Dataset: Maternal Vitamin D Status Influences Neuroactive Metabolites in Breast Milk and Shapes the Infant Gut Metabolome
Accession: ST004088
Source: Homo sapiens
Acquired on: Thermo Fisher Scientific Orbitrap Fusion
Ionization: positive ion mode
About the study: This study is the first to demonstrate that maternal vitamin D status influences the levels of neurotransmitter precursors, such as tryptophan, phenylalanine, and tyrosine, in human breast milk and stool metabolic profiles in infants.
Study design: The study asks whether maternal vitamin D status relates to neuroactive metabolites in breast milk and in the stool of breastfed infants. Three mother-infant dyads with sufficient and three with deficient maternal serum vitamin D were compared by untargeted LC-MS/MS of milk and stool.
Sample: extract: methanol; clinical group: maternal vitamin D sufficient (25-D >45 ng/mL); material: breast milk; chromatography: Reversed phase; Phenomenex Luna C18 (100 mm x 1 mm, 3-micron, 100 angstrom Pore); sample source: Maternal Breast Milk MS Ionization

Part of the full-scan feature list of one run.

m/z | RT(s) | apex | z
369.3187 | 1181 | 1.3e4 | -
193.0853 | 1183 | 3.3e4 | 2
371.3479 | 1183 | 1.4e4 | -
341.1283 | 1183 | 3.6e4 | -
229.1798 | 1183 | 2.2e4 | -
188.0005 | 1183 | 1.7e4 | -
190.0009 | 1184 | 1.2e4 | -
371.3607 | 1184 | 1.2e4 | -
371.3006 | 1186 | 7.2e4 | 1
338.1807 | 1187 | 1.4e4 | -
376.2361 | 1187 | 1.2e4 | -
339.6849 | 1187 | 2.3e4 | 2
414.2150 | 1188 | 9.3e4 | -
444.2965 | 1188 | 5.5e4 | -
463.3273 | 1188 | 2.0e4 | -
588.3974 | 1188 | 1.6e4 | -
407.3012 | 1188 | 1.3e4 | -
340.6824 | 1188 | 1.2e4 | -
235.6079 | 1188 | 2.6e4 | -
419.3013 | 1188 | 1.7e4 | -
224.5983 | 1188 | 1.5e4 | -
403.2185 | 1189 | 3.9e4 | 2
395.2327 | 1189 | 3.7e4 | 2
216.6121 | 1189 | 2.5e4 | -
377.2559 | 1189 | 2.1e4 | -
379.2680 | 1189 | 1.7e4 | -
228.1201 | 1189 | 8.3e4 | 2
257.6198 | 1189 | 6.1e4 | 2
348.1216 | 1189 | 5.1e4 | 1
475.1758 | 1189 | 3.9e4 | -
405.2167 | 1189 | 3.0e4 | 2
415.2184 | 1189 | 2.1e4 | -
453.7889 | 1189 | 1.5e4 | -
371.3671 | 1189 | 1.4e4 | -
112.5197 | 1189 | 1.2e4 | -
371.3287 | 1190 | 8.8e4 | -
238.1042 | 1190 | 8.4e4 | -
235.6024 | 1190 | 8.2e4 | -
401.7472 | 1190 | 2.6e4 | -
537.3275 | 1190 | 1.4e4 | -
591.8442 | 1190 | 1.2e4 | -
404.2191 | 1191 | 7.5e4 | 2
402.7148 | 1191 | 2.1e4 | -
207.6068 | 1191 | 2.0e4 | -
254.1185 | 1191 | 1.7e4 | -
445.3000 | 1191 | 1.4e4 | -
239.1030 | 1191 | 1.3e4 | -
493.1863 | 1191 | 1.2e4 | -
215.5930 | 1191 | 2.3e4 | -
423.3234 | 1191 | 1.7e4 | -
437.3118 | 1192 | 7.9e4 | 1
371.2976 | 1192 | 4.2e4 | -
121.0648 | 1192 | 2.9e4 | -
238.6058 | 1192 | 1.9e4 | -
449.3481 | 1192 | 1.9e4 | -
434.3121 | 1192 | 3.0e4 | 1
376.2436 | 1192 | 3.0e4 | -
258.6175 | 1192 | 2.9e4 | 2
307.2478 | 1192 | 1.9e4 | -
246.1118 | 1192 | 1.9e4 | -
393.2701 | 1192 | 1.3e4 | -
372.3029 | 1194 | 2.0e4 | -
376.2701 | 1194 | 3.8e4 | -
223.1693 | 1194 | 1.4e4 | -
371.3288 | 1196 | 1.0e5 | -
376.2444 | 1196 | 1.2e4 | -
371.2884 | 1198 | 1.3e4 | -
369.3191 | 1199 | 1.2e4 | -
371.3007 | 1201 | 8.9e4 | 1
387.1928 | 1202 | 4.0e4 | -
193.0853 | 1205 | 1.5e4 | -
346.1074 | 1205 | 2.0e4 | -
371.3350 | 1206 | 3.5e4 | -
371.3687 | 1206 | 1.6e4 | -
159.1492 | 1207 | 2.3e4 | -
371.3480 | 1209 | 1.4e4 | -
371.3005 | 1210 | 8.3e4 | 1
371.3441 | 1211 | 1.3e4 | -
371.3033 | 1212 | 3.3e4 | -
209.1900 | 1214 | 3.4e4 | -
191.1794 | 1214 | 1.7e4 | -
270.0548 | 1214 | 1.4e4 | -
183.1380 | 1215 | 2.1e4 | -
311.0813 | 1216 | 1.7e4 | -
372.3037 | 1216 | 1.9e4 | -
112.9669 | 1217 | 2.7e4 | -
343.2663 | 1217 | 2.5e4 | -
371.2616 | 1217 | 1.5e4 | -
153.1274 | 1218 | 1.3e4 | -
432.2376 | 1218 | 3.9e4 | 1
175.1118 | 1218 | 1.9e4 | -
371.3484 | 1218 | 1.5e4 | -
460.2689 | 1218 | 1.2e4 | -
178.1226 | 1218 | 1.2e4 | -
415.2111 | 1219 | 9.9e4 | 1
112.5196 | 1219 | 1.3e4 | -
371.3702 | 1219 | 1.2e4 | -
371.3008 | 1220 | 8.7e4 | -
431.1906 | 1220 | 1.4e4 | -
448.2173 | 1220 | 1.4e4 | -
371.2677 | 1220 | 1.2e4 | -
295.1903 | 1221 | 4.3e4 | -
217.0852 | 1222 | 1.5e4 | -
201.9757 | 1222 | 1.4e4 | -
371.4007 | 1222 | 1.3e4 | -
183.0805 | 1222 | 2.6e4 | -
306.2638 | 1223 | 2.1e4 | -
299.0813 | 1223 | 1.6e4 | -
394.1069 | 1223 | 1.4e4 | -
392.1363 | 1223 | 1.4e4 | -
112.5197 | 1223 | 1.5e4 | -
371.2620 | 1226 | 1.6e4 | -
371.2882 | 1228 | 1.3e4 | -
165.9829 | 1228 | 2.8e4 | -
371.3650 | 1229 | 2.1e4 | -
250.1186 | 1232 | 2.3e4 | -
288.2533 | 1233 | 1.8e4 | -
295.2267 | 1233 | 2.6e4 | -
371.3576 | 1234 | 1.2e4 | -
369.3189 | 1236 | 1.8e4 | -
311.0813 | 1236 | 1.3e4 | -
102.0339 | 1238 | 2.3e4 | -
371.3494 | 1238 | 1.3e4 | -
371.3626 | 1238 | 2.0e4 | -
391.1076 | 1240 | 1.2e4 | -
251.1641 | 1240 | 4.5e4 | 1
371.3007 | 1242 | 9.0e4 | 1
153.9934 | 1242 | 2.4e4 | -
371.2598 | 1244 | 1.7e4 | -
224.1182 | 1245 | 1.6e4 | -
371.4014 | 1245 | 1.4e4 | -
371.3656 | 1247 | 2.0e4 | -
174.1277 | 1247 | 2.9e4 | -
158.0965 | 1247 | 1.5e4 | -
219.1743 | 1249 | 1.5e4 | -
371.3509 | 1249 | 1.3e4 | -
201.9757 | 1249 | 1.5e4 | -
371.3007 | 1250 | 8.5e4 | -
101.5088 | 1252 | 1.2e4 | -
371.2920 | 1253 | 2.5e4 | -
167.9986 | 1253 | 1.9e4 | -
534.2539 | 1253 | 1.2e4 | -
219.1128 | 1254 | 3.2e4 | 1
371.3006 | 1254 | 8.8e4 | -
371.3684 | 1255 | 1.6e4 | -
371.3290 | 1257 | 8.7e4 | -
195.1016 | 1257 | 1.4e4 | -
210.1852 | 1259 | 4.7e4 | 1
244.2271 | 1259 | 2.4e4 | -
201.9757 | 1259 | 1.3e4 | -
371.2585 | 1260 | 1.2e4 | -
243.1955 | 1261 | 1.5e4 | -
147.0652 | 1264 | 1.0e5 | -
371.2274 | 1264 | 1.9e4 | -
371.2653 | 1264 | 1.6e4 | -
112.5197 | 1265 | 1.3e4 | -
371.4034 | 1265 | 1.4e4 | -
372.3037 | 1266 | 2.1e4 | -
371.3484 | 1268 | 1.7e4 | -
306.6910 | 1269 | 2.8e4 | -
371.3362 | 1271 | 3.3e4 | -
372.3026 | 1272 | 1.8e4 | -
365.2901 | 1275 | 1.2e4 | -
170.0964 | 1277 | 7.7e4 | 1
165.9829 | 1278 | 3.2e4 | -
192.1383 | 1278 | 1.2e4 | -
267.6099 | 1278 | 1.3e4 | -
147.0652 | 1279 | 1.0e5 | -
149.0597 | 1279 | 1.5e4 | -
371.4033 | 1280 | 1.5e4 | -
371.3405 | 1281 | 2.8e4 | -
371.2929 | 1282 | 2.5e4 | -
526.2919 | 1282 | 1.3e4 | -
371.3009 | 1283 | 1.0e5 | -
610.3630 | 1283 | 2.1e4 | -
371.3443 | 1283 | 1.9e4 | -
315.2529 | 1283 | 1.3e4 | -
311.2216 | 1284 | 2.0e4 | -
371.3632 | 1284 | 1.8e4 | -
502.2922 | 1285 | 3.0e4 | 1
471.2455 | 1285 | 1.5e4 | -
293.2110 | 1285 | 3.2e4 | -
224.1182 | 1286 | 1.5e4 | -
371.4001 | 1287 | 1.4e4 | -
371.3683 | 1287 | 1.2e4 | -
306.1897 | 1289 | 5.9e4 | -
371.3006 | 1290 | 8.1e4 | -
218.1651 | 1290 | 1.4e4 | -
190.1339 | 1290 | 1.3e4 | -
615.3419 | 1291 | 1.6e4 | -
546.4873 | 1291 | 2.8e4 | 1
372.3036 | 1292 | 1.8e4 | -
229.0859 | 1293 | 8.2e4 | 1
371.3563 | 1293 | 1.2e4 | -
371.3483 | 1294 | 1.2e4 | -
354.2851 | 1294 | 2.1e4 | -
371.2637 | 1294 | 2.0e4 | -
372.3032 | 1294 | 1.6e4 | -
189.1274 | 1294 | 1.4e4 | -
371.3697 | 1295 | 1.2e4 | -
